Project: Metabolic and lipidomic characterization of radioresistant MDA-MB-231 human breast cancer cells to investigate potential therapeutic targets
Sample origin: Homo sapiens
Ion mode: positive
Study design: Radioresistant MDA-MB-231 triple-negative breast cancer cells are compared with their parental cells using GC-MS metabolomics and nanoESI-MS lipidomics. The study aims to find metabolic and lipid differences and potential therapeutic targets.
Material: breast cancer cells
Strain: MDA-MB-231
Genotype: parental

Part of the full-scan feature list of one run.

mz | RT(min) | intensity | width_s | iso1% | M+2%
1054.5 | 0.22 | 1.7e4 | 2 | - | -
724.4 | 0.22 | 1.7e4 | 4 | - | -
593.2 | 0.22 | 3.2e4 | 2 | - | -
774.4 | 0.22 | 2.7e4 | 3 | - | -
1036.2 | 0.22 | 2.3e4 | 5 | - | -
772.9 | 0.22 | 2.2e4 | 4 | - | -
721.6 | 0.22 | 1.9e4 | 2 | - | -
833.7 | 0.22 | 1.8e4 | 8 | - | -
592.0 | 0.22 | 1.7e4 | 4 | - | -
1038.4 | 0.22 | 1.6e4 | 2 | 103 | -
756.6 | 0.22 | 1.6e4 | 3 | - | -
719.5 | 0.22 | 2.0e4 | 9 | - | -
720.0 | 0.22 | 2.0e4 | 1 | - | -
1060.6 | 0.22 | 1.8e4 | 3 | - | -
815.5 | 0.22 | 1.7e4 | 3 | - | -
718.5 | 0.22 | 2.4e4 | 5 | - | -
625.1 | 0.22 | 2.4e4 | 5 | - | -
748.4 | 0.22 | 2.4e4 | 6 | - | -
792.6 | 0.22 | 2.3e4 | 3 | 80 | -
1061.0 | 0.22 | 2.1e4 | 0 | - | -
1154.2 | 0.22 | 1.9e4 | 1 | - | -
836.6 | 0.22 | 1.6e4 | 2 | - | -
808.5 | 0.23 | 2.5e4 | 3 | - | -
824.4 | 0.23 | 1.8e4 | 2 | - | -
813.5 | 0.23 | 1.6e4 | 4 | - | -
1156.9 | 0.23 | 1.6e4 | 3 | - | -
774.8 | 0.23 | 2.5e4 | 12 | 62 | -
1014.4 | 0.23 | 2.4e4 | 3 | - | -
774.9 | 0.23 | 2.2e4 | 17 | 70 | -
798.5 | 0.23 | 1.9e4 | 8 | - | -
578.1 | 0.23 | 2.5e4 | 13 | - | -
826.4 | 0.23 | 2.4e4 | 1 | - | -
747.7 | 0.23 | 2.1e4 | 9 | - | -
598.6 | 0.23 | 2.0e4 | 5 | - | -
1026.6 | 0.23 | 1.6e4 | 7 | 102 | -
895.6 | 0.23 | 2.3e4 | 2 | - | -
625.9 | 0.23 | 2.1e4 | 16 | - | -
770.5 | 0.23 | 2.0e4 | 8 | - | -
897.1 | 0.23 | 1.7e4 | 3 | - | -
825.7 | 0.23 | 1.6e4 | 6 | - | -
615.0 | 0.23 | 2.4e4 | 8 | - | -
704.6 | 0.23 | 2.3e4 | 9 | - | -
795.7 | 0.23 | 2.2e4 | 11 | - | -
626.5 | 0.23 | 2.0e4 | 6 | - | -
606.8 | 0.23 | 2.0e4 | 8 | - | -
796.6 | 0.23 | 1.9e4 | 6 | - | -
612.8 | 0.23 | 1.7e4 | 3 | - | -
720.8 | 0.24 | 2.9e4 | 2 | - | -
810.6 | 0.24 | 2.0e4 | 9 | - | -
564.1 | 0.24 | 1.9e4 | 9 | - | -
895.0 | 0.24 | 1.9e4 | 5 | - | -
1042.1 | 0.24 | 1.7e4 | 6 | - | -
832.6 | 0.24 | 2.3e4 | 15 | - | -
596.4 | 0.24 | 1.8e4 | 11 | - | -
642.0 | 0.24 | 1.7e4 | 4 | - | -
944.0 | 0.24 | 1.6e4 | 1 | - | -
576.8 | 0.24 | 3.1e4 | 5 | - | -
1014.3 | 0.24 | 2.0e4 | 1 | - | -
607.8 | 0.24 | 1.9e4 | 8 | - | -
1037.2 | 0.24 | 1.6e4 | 9 | - | -
816.7 | 0.24 | 2.5e4 | 10 | - | -
706.5 | 0.24 | 2.4e4 | 4 | - | -
744.5 | 0.24 | 1.8e4 | 6 | - | -
1169.2 | 0.24 | 1.7e4 | 4 | - | -
756.5 | 0.24 | 1.7e4 | 5 | - | -
986.5 | 0.24 | 1.6e4 | 5 | - | -
1009.2 | 0.24 | 3.0e4 | 5 | 97 | -
508.6 | 0.24 | 2.1e4 | 9 | - | -
809.4 | 0.25 | 2.0e4 | 7 | - | -
615.9 | 0.25 | 1.9e4 | 4 | - | -
577.4 | 0.25 | 1.7e4 | 6 | - | -
575.8 | 0.25 | 1.7e4 | 5 | - | -
631.0 | 0.25 | 1.7e4 | 7 | - | -
769.5 | 0.25 | 1.6e4 | 3 | - | -
591.3 | 0.25 | 1.6e4 | 6 | - | -
721.5 | 0.25 | 2.6e4 | 9 | - | -
613.0 | 0.25 | 2.4e4 | 12 | - | -
821.5 | 0.25 | 2.1e4 | 3 | - | -
586.1 | 0.25 | 1.6e4 | 7 | - | -
734.8 | 0.25 | 2.7e4 | 3 | - | -
1035.5 | 0.25 | 2.3e4 | 17 | - | -
832.4 | 0.25 | 2.2e4 | 14 | - | -
615.0 | 0.25 | 2.2e4 | 8 | - | -
1008.7 | 0.25 | 2.1e4 | 2 | - | -
704.5 | 0.25 | 2.0e4 | 8 | - | -
1035.0 | 0.25 | 1.7e4 | 5 | - | -
641.0 | 0.25 | 1.7e4 | 12 | - | -
777.6 | 0.25 | 1.7e4 | 2 | - | -
825.1 | 0.25 | 2.2e4 | 4 | - | -
810.8 | 0.25 | 2.1e4 | 4 | - | -
707.4 | 0.25 | 1.8e4 | 3 | - | -
592.9 | 0.26 | 3.1e4 | 7 | - | -
594.0 | 0.26 | 2.4e4 | 4 | - | -
895.6 | 0.26 | 2.0e4 | 17 | - | -
985.3 | 0.26 | 1.9e4 | 6 | - | -
796.9 | 0.26 | 1.9e4 | 1 | - | -
1054.9 | 0.26 | 1.7e4 | 2 | - | -
599.8 | 0.26 | 1.7e4 | 3 | - | -
730.4 | 0.26 | 1.6e4 | 4 | - | -
769.5 | 0.26 | 2.0e4 | 5 | - | -
835.2 | 0.26 | 1.9e4 | 7 | - | -
746.2 | 0.26 | 1.8e4 | 1 | - | -
784.0 | 0.26 | 1.8e4 | 2 | - | -
480.6 | 0.26 | 1.6e4 | 6 | - | -
759.7 | 0.26 | 3.1e4 | 6 | - | -
759.8 | 0.26 | 2.7e4 | 1 | - | -
579.1 | 0.26 | 2.7e4 | 1 | - | -
614.1 | 0.26 | 2.1e4 | 2 | - | -
777.3 | 0.26 | 1.8e4 | 4 | 77 | -
537.1 | 0.26 | 1.6e4 | 4 | - | -
1037.6 | 0.26 | 1.6e4 | 1 | - | -
532.2 | 0.26 | 2.8e4 | 7 | - | -
703.4 | 0.26 | 2.4e4 | 5 | - | -
585.4 | 0.26 | 2.2e4 | 4 | 55 | -
617.2 | 0.26 | 2.1e4 | 5 | - | -
607.7 | 0.26 | 2.0e4 | 3 | - | -
832.6 | 0.26 | 2.0e4 | 1 | - | -
612.0 | 0.26 | 1.9e4 | 6 | - | -
1042.8 | 0.26 | 1.7e4 | 3 | - | -
810.5 | 0.26 | 2.3e4 | 7 | - | -
814.9 | 0.27 | 2.3e4 | 13 | - | -
592.3 | 0.27 | 2.2e4 | 1 | - | -
623.4 | 0.27 | 1.9e4 | 6 | - | -
642.8 | 0.27 | 1.7e4 | 12 | - | -
823.7 | 0.27 | 1.7e4 | 4 | - | -
1072.4 | 0.27 | 1.6e4 | 5 | - | -
578.9 | 0.27 | 3.2e4 | 9 | - | -
789.6 | 0.27 | 2.5e4 | 1 | - | -
806.3 | 0.27 | 2.0e4 | 12 | - | -
1055.3 | 0.27 | 1.7e4 | 3 | 77 | -
792.9 | 0.27 | 1.7e4 | 2 | - | -
522.9 | 0.27 | 1.6e4 | 8 | - | -
1057.4 | 0.27 | 1.6e4 | 4 | - | -
985.3 | 0.27 | 1.8e4 | 8 | - | -
808.4 | 0.27 | 1.8e4 | 1 | - | -
628.0 | 0.27 | 1.8e4 | 2 | - | -
612.2 | 0.27 | 1.7e4 | 5 | - | -
608.8 | 0.27 | 3.1e4 | 3 | - | -
768.5 | 0.27 | 2.7e4 | 8 | - | -
820.8 | 0.27 | 2.4e4 | 3 | - | -
762.1 | 0.27 | 2.4e4 | 2 | - | -
592.2 | 0.27 | 2.1e4 | 3 | - | -
828.6 | 0.27 | 1.8e4 | 8 | - | -
836.5 | 0.27 | 1.7e4 | 11 | 51 | -
776.7 | 0.27 | 2.3e4 | 17 | - | -
1168.6 | 0.27 | 2.1e4 | 7 | 92 | -
745.5 | 0.27 | 2.0e4 | 3 | - | -
844.2 | 0.27 | 1.6e4 | 3 | - | -
986.1 | 0.28 | 2.4e4 | 1 | - | -
626.0 | 0.28 | 2.1e4 | 19 | - | -
504.6 | 0.28 | 2.1e4 | 11 | - | -
1042.5 | 0.28 | 2.0e4 | 8 | - | -
1054.5 | 0.28 | 1.9e4 | 1 | - | -
748.3 | 0.28 | 1.8e4 | 6 | - | -
632.9 | 0.28 | 1.8e4 | 3 | - | -
797.5 | 0.28 | 1.7e4 | 6 | - | -
592.0 | 0.28 | 1.6e4 | 5 | - | -
610.1 | 0.28 | 3.2e4 | 11 | - | -
784.8 | 0.28 | 2.9e4 | 3 | - | -
810.5 | 0.28 | 2.5e4 | 4 | - | -
822.5 | 0.28 | 2.0e4 | 7 | - | -
719.8 | 0.28 | 2.0e4 | 4 | - | -
768.3 | 0.28 | 1.9e4 | 3 | - | -
684.1 | 0.28 | 1.9e4 | 8 | - | -
766.5 | 0.28 | 1.8e4 | 8 | - | -
784.9 | 0.28 | 3.1e4 | 6 | - | -
823.2 | 0.28 | 2.5e4 | 4 | - | -
791.3 | 0.28 | 2.3e4 | 11 | - | -
808.4 | 0.28 | 2.3e4 | 3 | - | -
792.6 | 0.28 | 2.0e4 | 7 | - | -
1071.6 | 0.28 | 1.9e4 | 27 | - | -
783.1 | 0.28 | 1.8e4 | 2 | - | -
1040.5 | 0.28 | 1.8e4 | 1 | 88 | -
797.4 | 0.28 | 1.8e4 | 6 | - | -
794.6 | 0.28 | 2.6e4 | 4 | - | -
1056.2 | 0.28 | 2.1e4 | 1 | - | -
622.4 | 0.28 | 1.7e4 | 8 | - | -
799.8 | 0.28 | 2.8e4 | 3 | - | -
718.7 | 0.28 | 2.6e4 | 1 | - | -
821.2 | 0.28 | 2.2e4 | 5 | - | -
747.4 | 0.28 | 2.2e4 | 6 | - | -
720.7 | 0.29 | 2.6e4 | 1 | - | -
532.2 | 0.29 | 2.6e4 | 4 | 55 | -
718.5 | 0.29 | 2.5e4 | 6 | - | -
895.1 | 0.29 | 1.6e4 | 10 | - | -
1168.7 | 0.29 | 1.6e4 | 6 | - | -
1014.2 | 0.29 | 2.4e4 | 5 | - | -
811.6 | 0.29 | 1.7e4 | 6 | - | -
591.1 | 0.29 | 1.6e4 | 9 | - | -
595.3 | 0.29 | 2.8e4 | 5 | - | -
613.1 | 0.29 | 2.3e4 | 1 | - | -
776.5 | 0.29 | 2.1e4 | 10 | - | -
627.9 | 0.29 | 2.0e4 | 13 | - | -
1036.4 | 0.29 | 2.0e4 | 2 | - | -
897.1 | 0.29 | 1.7e4 | 5 | - | -
1033.9 | 0.29 | 1.7e4 | 1 | - | -
656.9 | 0.29 | 1.6e4 | 3 | - | -
611.7 | 0.29 | 2.4e4 | 3 | - | -
585.3 | 0.29 | 1.7e4 | 3 | - | -
823.5 | 0.30 | 2.0e4 | 4 | - | -
811.5 | 0.30 | 1.8e4 | 2 | - | -
1169.3 | 0.30 | 1.7e4 | 3 | - | -
1044.2 | 0.30 | 1.7e4 | 8 | - | -
686.9 | 0.30 | 1.6e4 | 4 | - | -
824.7 | 0.30 | 1.8e4 | 2 | - | -
1156.0 | 0.30 | 1.8e4 | 3 | - | -
1044.3 | 0.30 | 1.6e4 | 2 | - | -
680.1 | 0.30 | 1.6e4 | 1 | - | -
641.9 | 0.30 | 1.6e4 | 6 | - | -
1086.5 | 0.30 | 1.6e4 | 2 | - | -
746.3 | 0.30 | 2.6e4 | 1 | - | -
816.7 | 0.30 | 2.6e4 | 4 | - | -
792.4 | 0.30 | 2.3e4 | 2 | - | -
895.8 | 0.30 | 2.2e4 | 6 | - | -
812.6 | 0.30 | 1.8e4 | 3 | - | -
706.8 | 0.30 | 1.8e4 | 1 | - | -
754.5 | 0.30 | 1.6e4 | 5 | - | -
824.5 | 0.30 | 2.4e4 | 3 | 54 | -
780.5 | 0.30 | 2.2e4 | 2 | - | -
606.8 | 0.30 | 1.9e4 | 9 | - | -
833.3 | 0.30 | 1.8e4 | 3 | - | -
796.9 | 0.30 | 1.7e4 | 6 | - | -
1008.4 | 0.30 | 1.6e4 | 8 | - | -
721.3 | 0.30 | 2.6e4 | 4 | - | -
508.7 | 0.30 | 2.5e4 | 5 | - | -
748.6 | 0.30 | 2.5e4 | 4 | - | -
817.6 | 0.30 | 2.5e4 | 8 | - | -
626.5 | 0.30 | 2.1e4 | 8 | - | -
1094.8 | 0.30 | 1.9e4 | 1 | - | -
1041.8 | 0.30 | 1.8e4 | 4 | - | -
625.9 | 0.30 | 1.8e4 | 6 | - | -
1019.8 | 0.30 | 1.7e4 | 1 | - | -
596.4 | 0.30 | 1.6e4 | 5 | - | -
815.1 | 0.31 | 2.9e4 | 8 | - | -
759.7 | 0.31 | 2.8e4 | 4 | - | -
719.6 | 0.31 | 2.5e4 | 3 | - | -
1035.4 | 0.31 | 2.2e4 | 7 | 94 | -
562.9 | 0.31 | 2.1e4 | 4 | - | -
576.2 | 0.31 | 1.8e4 | 7 | - | -
944.2 | 0.31 | 1.8e4 | 1 | - | -
826.1 | 0.31 | 1.8e4 | 8 | 73 | -
687.5 | 0.31 | 1.6e4 | 7 | - | -
563.2 | 0.31 | 2.7e4 | 7 | - | -
615.4 | 0.31 | 2.4e4 | 2 | - | -
762.9 | 0.31 | 2.3e4 | 2 | - | -
796.0 | 0.31 | 2.1e4 | 4 | - | -
896.2 | 0.31 | 2.1e4 | 7 | - | -
797.8 | 0.31 | 2.0e4 | 4 | - | -
772.5 | 0.31 | 1.9e4 | 4 | - | -
577.4 | 0.31 | 1.9e4 | 5 | - | -
630.6 | 0.31 | 1.9e4 | 7 | - | -
707.6 | 0.31 | 1.9e4 | 1 | - | -
1035.7 | 0.31 | 1.8e4 | 8 | - | -
734.6 | 0.31 | 3.2e4 | 1 | - | -
592.6 | 0.31 | 3.1e4 | 9 | - | -
817.1 | 0.31 | 3.1e4 | 13 | - | -
783.7 | 0.31 | 2.5e4 | 9 | - | -
704.5 | 0.31 | 2.0e4 | 7 | - | -
641.8 | 0.31 | 1.9e4 | 4 | - | -
577.5 | 0.31 | 1.9e4 | 2 | - | -
1072.2 | 0.31 | 1.7e4 | 4 | - | -
595.0 | 0.31 | 2.8e4 | 1 | - | -
563.0 | 0.31 | 2.1e4 | 2 | - | -
1169.9 | 0.31 | 1.7e4 | 1 | - | -
612.1 | 0.32 | 2.4e4 | 6 | - | -
774.6 | 0.32 | 2.4e4 | 5 | - | -
747.6 | 0.32 | 2.0e4 | 7 | - | -
642.5 | 0.32 | 1.8e4 | 15 | - | -
703.5 | 0.32 | 1.9e4 | 4 | - | -
1168.2 | 0.32 | 1.8e4 | 2 | - | -
809.9 | 0.32 | 1.7e4 | 3 | - | -
826.5 | 0.32 | 1.6e4 | 5 | - | -
720.9 | 0.32 | 2.7e4 | 1 | - | -
805.0 | 0.32 | 2.6e4 | 9 | - | -
834.1 | 0.32 | 2.0e4 | 11 | - | -
641.1 | 0.32 | 1.9e4 | 14 | - | -
747.0 | 0.32 | 1.8e4 | 1 | - | -
759.4 | 0.32 | 2.8e4 | 12 | - | -
734.2 | 0.32 | 2.1e4 | 2 | - | -
744.4 | 0.32 | 1.9e4 | 7 | 61 | -
640.5 | 0.32 | 1.6e4 | 7 | - | -
1014.3 | 0.32 | 2.4e4 | 7 | - | -
632.9 | 0.32 | 1.9e4 | 10 | - | -
894.9 | 0.32 | 1.9e4 | 1 | - | -
823.9 | 0.32 | 1.9e4 | 14 | - | -
687.2 | 0.32 | 1.6e4 | 4 | - | -
762.4 | 0.33 | 3.0e4 | 5 | 58 | -
625.0 | 0.33 | 2.4e4 | 4 | - | -
718.6 | 0.33 | 2.4e4 | 3 | - | -
1037.5 | 0.33 | 2.2e4 | 2 | - | -
613.0 | 0.33 | 2.2e4 | 8 | - | -
769.5 | 0.33 | 2.0e4 | 3 | - | -
985.4 | 0.33 | 2.0e4 | 5 | - | -
532.4 | 0.33 | 1.9e4 | 2 | - | -
835.8 | 0.33 | 1.7e4 | 5 | - | -
809.5 | 0.33 | 1.9e4 | 18 | - | -
1034.4 | 0.33 | 1.8e4 | 9 | - | -
1037.8 | 0.33 | 1.6e4 | 5 | 101 | -
613.8 | 0.33 | 1.6e4 | 1 | - | -
1071.4 | 0.33 | 1.6e4 | 3 | - | -
780.4 | 0.33 | 1.6e4 | 4 | - | -
792.1 | 0.33 | 1.8e4 | 4 | - | -
806.5 | 0.33 | 1.7e4 | 9 | - | -
1042.9 | 0.33 | 1.7e4 | 2 | 88 | -
598.8 | 0.33 | 1.6e4 | 6 | - | -
816.2 | 0.33 | 2.7e4 | 3 | - | -
585.3 | 0.33 | 2.1e4 | 2 | - | -
1056.2 | 0.33 | 1.7e4 | 5 | 75 | -
748.8 | 0.33 | 1.6e4 | 1 | - | -
1055.9 | 0.33 | 1.6e4 | 6 | - | -
719.3 | 0.33 | 1.6e4 | 2 | - | -
790.7 | 0.34 | 1.7e4 | 3 | - | -
590.7 | 0.34 | 1.6e4 | 6 | - | -
532.2 | 0.34 | 3.0e4 | 5 | - | -
627.0 | 0.34 | 2.3e4 | 13 | - | -
1009.0 | 0.34 | 2.0e4 | 2 | - | -
959.9 | 0.34 | 1.7e4 | 2 | - | -
833.2 | 0.34 | 1.7e4 | 1 | - | -
593.5 | 0.34 | 2.7e4 | 7 | - | -
576.9 | 0.34 | 2.2e4 | 7 | - | -
704.7 | 0.34 | 1.6e4 | 2 | - | -
830.6 | 0.34 | 1.6e4 | 1 | - | -
809.8 | 0.34 | 1.6e4 | 2 | - | -
983.2 | 0.34 | 1.6e4 | 3 | - | -
805.4 | 0.34 | 1.9e4 | 2 | - | -
822.0 | 0.34 | 1.8e4 | 9 | - | -
624.4 | 0.34 | 1.7e4 | 4 | - | -
812.5 | 0.34 | 1.7e4 | 2 | 75 | -
1168.3 | 0.34 | 1.7e4 | 3 | - | -
677.2 | 0.34 | 1.7e4 | 2 | - | -
607.9 | 0.34 | 2.4e4 | 3 | - | -
822.5 | 0.34 | 2.4e4 | 4 | - | -
783.5 | 0.34 | 2.0e4 | 7 | - | -
798.8 | 0.34 | 2.0e4 | 8 | - | -
617.2 | 0.34 | 1.9e4 | 3 | - | -
625.9 | 0.34 | 1.6e4 | 2 | - | -
595.7 | 0.35 | 2.2e4 | 7 | 59 | -
772.6 | 0.35 | 2.2e4 | 6 | 51 | -
1039.8 | 0.35 | 1.8e4 | 5 | - | -
1062.6 | 0.35 | 1.7e4 | 3 | - | -
770.5 | 0.35 | 1.7e4 | 8 | - | -
1028.4 | 0.35 | 1.6e4 | 4 | - | -
734.4 | 0.35 | 3.1e4 | 2 | 59 | -
595.9 | 0.35 | 2.3e4 | 9 | 58 | -
812.8 | 0.35 | 1.7e4 | 5 | - | -
730.5 | 0.35 | 1.7e4 | 5 | 63 | -
1008.6 | 0.35 | 1.6e4 | 1 | - | -
810.6 | 0.35 | 2.4e4 | 4 | 74 | -
522.4 | 0.35 | 2.0e4 | 11 | - | -
808.2 | 0.35 | 1.9e4 | 7 | - | -
686.1 | 0.35 | 1.6e4 | 16 | - | -
816.9 | 0.35 | 2.6e4 | 15 | - | -
769.4 | 0.35 | 1.9e4 | 3 | - | -
644.7 | 0.35 | 1.8e4 | 1 | - | -
616.9 | 0.35 | 1.8e4 | 9 | - | -
628.0 | 0.35 | 1.6e4 | 7 | - | -
629.0 | 0.35 | 1.6e4 | 6 | - | -
810.5 | 0.35 | 2.6e4 | 5 | - | -
832.3 | 0.35 | 2.1e4 | 9 | - | -
707.5 | 0.35 | 2.0e4 | 7 | - | -
776.4 | 0.35 | 2.0e4 | 7 | - | -
794.8 | 0.35 | 1.8e4 | 4 | - | -
831.6 | 0.35 | 1.6e4 | 5 | - | -
563.2 | 0.36 | 3.0e4 | 5 | 55 | -
624.9 | 0.36 | 2.6e4 | 10 | - | -
818.1 | 0.36 | 2.5e4 | 4 | - | -
809.2 | 0.36 | 1.7e4 | 9 | - | -
685.2 | 0.36 | 1.6e4 | 5 | - | -
685.1 | 0.36 | 1.6e4 | 4 | - | -
718.4 | 0.36 | 2.5e4 | 5 | 68 | -
798.2 | 0.36 | 2.1e4 | 8 | - | -
813.4 | 0.36 | 1.7e4 | 10 | - | -
830.8 | 0.36 | 1.6e4 | 9 | - | -
774.8 | 0.36 | 2.8e4 | 8 | - | -
798.8 | 0.36 | 2.2e4 | 12 | - | -
1033.9 | 0.36 | 2.1e4 | 10 | - | -
1008.8 | 0.36 | 2.0e4 | 6 | - | -
592.1 | 0.36 | 1.8e4 | 6 | - | -
671.2 | 0.36 | 1.6e4 | 4 | - | -
1014.2 | 0.37 | 2.6e4 | 5 | - | -
747.5 | 0.37 | 2.3e4 | 6 | - | -
703.5 | 0.37 | 2.2e4 | 5 | - | -
577.7 | 0.37 | 2.1e4 | 6 | - | -
616.1 | 0.37 | 1.7e4 | 3 | - | -
592.9 | 0.37 | 3.2e4 | 4 | - | -
768.5 | 0.37 | 2.4e4 | 8 | - | -
822.8 | 0.37 | 2.3e4 | 2 | - | -
1021.4 | 0.37 | 2.2e4 | 1 | - | -
843.1 | 0.37 | 1.8e4 | 3 | - | -
1044.4 | 0.37 | 1.7e4 | 4 | - | -
795.2 | 0.37 | 1.6e4 | 4 | - | -
706.5 | 0.37 | 2.6e4 | 4 | 62 | -
824.5 | 0.37 | 2.0e4 | 5 | - | -
631.0 | 0.37 | 1.7e4 | 9 | - | -
616.4 | 0.37 | 1.6e4 | 12 | - | -
615.0 | 0.37 | 2.6e4 | 11 | - | -
797.4 | 0.37 | 2.2e4 | 8 | - | -
812.4 | 0.37 | 1.7e4 | 4 | - | -
532.2 | 0.37 | 3.0e4 | 4 | - | -
808.5 | 0.37 | 3.0e4 | 9 | - | -
